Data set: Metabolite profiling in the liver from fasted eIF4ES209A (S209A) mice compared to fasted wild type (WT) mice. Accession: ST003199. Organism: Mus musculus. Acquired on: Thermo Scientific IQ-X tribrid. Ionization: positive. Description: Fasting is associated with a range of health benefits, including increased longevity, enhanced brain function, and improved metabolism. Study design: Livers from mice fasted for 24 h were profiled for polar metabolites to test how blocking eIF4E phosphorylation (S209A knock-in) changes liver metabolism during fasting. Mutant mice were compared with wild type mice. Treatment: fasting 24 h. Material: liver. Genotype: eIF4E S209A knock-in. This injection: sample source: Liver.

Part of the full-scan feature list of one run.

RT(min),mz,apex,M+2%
8.05,275.053,3.3e5,-
8.05,531.137,1.8e5,-
8.05,185.071,1.8e5,-
8.05,86.096,1.8e5,-
8.05,227.114,1.5e5,-
8.05,125.000,1.4e5,-
8.05,399.130,1.3e5,-
8.05,428.180,1.2e5,-
8.05,913.414,1.0e5,-
8.05,905.053,8.1e4,-
8.05,142.086,6.7e4,-
8.05,806.131,6.2e4,-
8.05,856.263,6.0e4,-
8.05,806.013,5.3e4,-
8.05,161.111,4.8e4,-
8.05,905.625,3.9e4,-
8.08,184.081,4.3e5,-
8.08,230.187,3.9e5,-
8.08,262.051,3.0e5,-
8.08,184.086,1.9e5,-
8.08,102.091,1.3e5,-
8.08,184.058,1.1e5,-
8.08,856.390,7.9e4,-
8.08,184.731,5.3e4,-
8.08,183.419,4.8e4,-
8.08,951.189,3.6e4,-
8.10,120.102,3.2e5,-
8.10,252.108,3.2e5,-
8.10,172.072,8.7e4,-
8.10,184.094,7.0e4,-
8.10,234.098,7.0e4,-
8.10,352.161,4.7e4,-
8.10,184.049,3.8e4,-
8.10,491.158,3.8e4,-
8.10,226.038,3.1e4,-
8.13,247.093,4.4e5,-
8.13,306.130,3.2e5,-
8.13,219.098,9.8e4,-
8.13,344.135,7.2e4,-
8.13,358.107,5.7e4,-
8.13,338.075,3.8e4,-
8.15,164.092,3.4e5,-
8.15,161.129,3.4e5,-
8.15,222.029,2.4e5,-
8.15,381.104,1.8e5,-
8.15,156.066,1.4e5,-
8.15,250.051,1.2e5,-
8.15,811.747,1.1e5,-
8.15,246.098,1.0e5,-
8.15,258.038,8.9e4,-
8.15,186.053,5.0e4,-
8.15,276.167,3.5e4,-
8.15,224.151,3.3e4,-
8.18,234.077,3.3e5,-
8.18,198.038,3.2e5,-
8.18,242.064,2.7e5,-
8.18,631.003,1.3e5,-
8.18,384.116,1.2e5,-
8.18,609.313,1.0e5,-
8.18,198.085,7.5e4,-
8.18,609.063,6.3e4,-
8.18,376.146,5.8e4,-
8.18,141.066,3.1e4,-
8.18,160.074,3.1e4,-
8.21,113.071,2.7e5,-
8.21,158.045,2.5e5,-
8.21,115.087,1.4e5,-
8.21,374.145,8.9e4,-
8.21,177.100,7.8e4,-
8.21,318.101,6.7e4,-
8.21,246.156,6.2e4,-
8.21,114.055,5.7e4,-
8.21,70.065,5.5e4,-
8.21,138.066,5.3e4,-
8.21,939.782,4.9e4,-
8.21,133.097,4.6e4,-
8.21,940.068,4.5e4,-
8.21,158.093,4.2e4,-
8.21,112.039,3.9e4,-
8.21,939.927,3.8e4,-
8.21,131.082,3.1e4,-
8.23,298.036,1.9e5,-
8.23,306.155,9.1e4,-
8.23,128.018,5.3e4,-
8.23,939.641,4.0e4,-
8.23,308.064,3.0e4,-
8.26,345.035,4.6e5,-
8.26,195.003,3.2e5,-
8.26,247.129,1.6e5,-
8.26,270.098,1.4e5,-
8.26,145.061,1.1e5,-
8.26,339.177,9.5e4,-
8.26,318.130,8.9e4,-
8.26,408.235,4.1e4,-
8.26,362.127,3.8e4,-
8.28,218.150,3.5e5,-
8.28,347.157,1.9e5,-
8.28,302.064,1.8e5,-
8.28,188.056,8.9e4,-
8.28,142.050,7.0e4,-
8.28,519.039,5.6e4,-
8.28,288.119,5.0e4,-
8.28,139.111,4.9e4,-
8.28,229.088,4.4e4,-
8.28,262.129,3.3e4,-
8.28,125.107,3.0e4,-
8.31,497.058,4.2e5,-
8.31,196.074,3.9e5,-
8.31,276.119,3.2e5,-
8.31,292.140,1.0e5,-
8.31,255.065,8.5e4,-
8.31,187.019,6.0e4,-
8.31,234.088,3.6e4,-
8.31,449.207,3.1e4,-
8.33,649.079,4.3e5,-
8.33,470.145,3.2e5,-
8.33,336.141,1.1e5,-
8.33,671.061,6.8e4,-
8.33,313.116,6.4e4,-
8.33,347.026,5.9e4,-
8.33,308.134,4.3e4,-
8.33,266.124,4.1e4,-
8.33,758.569,3.8e4,-
8.36,213.016,1.8e5,-
8.36,384.133,1.2e5,-
8.36,482.199,6.5e4,-
8.36,450.128,6.4e4,-
8.36,238.092,5.6e4,-
8.36,151.087,5.3e4,-
8.36,185.103,4.9e4,-
8.36,227.066,4.5e4,-
8.36,351.213,4.4e4,-
8.36,275.135,3.5e4,-
8.36,573.100,3.4e4,-
8.36,342.070,3.2e4,-
8.38,134.081,2.7e5,-
8.38,560.080,2.5e5,-
8.38,191.066,2.0e5,-
8.38,332.157,1.7e5,-
8.38,260.053,1.1e5,-
8.38,212.086,1.1e5,-
8.38,813.151,9.9e4,-
8.38,705.199,7.7e4,-
8.38,119.053,5.7e4,-
8.38,165.066,3.7e4,-
8.38,380.138,2.9e4,-
8.41,339.071,3.3e5,-
8.41,112.051,2.9e5,-
8.41,378.072,1.0e5,-
8.41,360.130,9.9e4,-
8.41,245.061,6.9e4,-
8.41,360.061,6.3e4,-
8.41,116.053,4.8e4,-
8.41,336.112,4.3e4,-
8.41,320.219,3.6e4,-
8.41,511.097,3.2e4,-
8.44,241.049,1.4e5,-
8.44,411.104,1.0e5,-
8.44,420.164,5.7e4,-
8.44,519.179,5.3e4,-
8.44,212.080,3.7e4,-
8.44,176.080,3.5e4,-
8.44,350.157,3.3e4,-
8.44,270.148,3.1e4,-
8.46,192.033,1.7e5,-
8.46,323.109,1.0e5,-
8.46,428.177,7.5e4,-
8.46,282.119,7.3e4,-
8.46,337.080,6.2e4,-
8.46,146.027,4.1e4,-
8.46,296.098,3.0e4,-
8.49,324.130,4.6e5,-
8.49,172.072,3.9e5,-
8.49,262.104,3.7e5,-
8.49,144.066,3.5e5,-
8.49,168.066,3.2e5,-
8.49,284.053,2.2e5,-
8.49,405.011,1.9e5,-
8.49,182.058,1.6e5,-
8.49,126.055,1.4e5,-
8.49,306.119,1.0e5,-
8.49,422.037,8.6e4,-
8.49,123.058,4.9e4,-
8.51,238.075,1.8e5,-
8.51,178.134,1.1e5,-
8.51,96.044,9.4e4,-
8.51,630.071,9.0e4,-
8.51,320.134,7.7e4,-
8.51,235.093,6.7e4,-
8.51,629.137,5.6e4,-
8.51,125.090,4.0e4,-
8.51,212.111,4.0e4,-
8.51,625.116,3.5e4,-
8.51,224.128,3.0e4,-
8.51,378.123,3.0e4,-
8.54,180.087,1.9e5,-
8.54,125.071,1.2e5,-
8.54,99.055,9.5e4,-
8.54,342.140,6.3e4,-
8.54,205.104,6.0e4,-
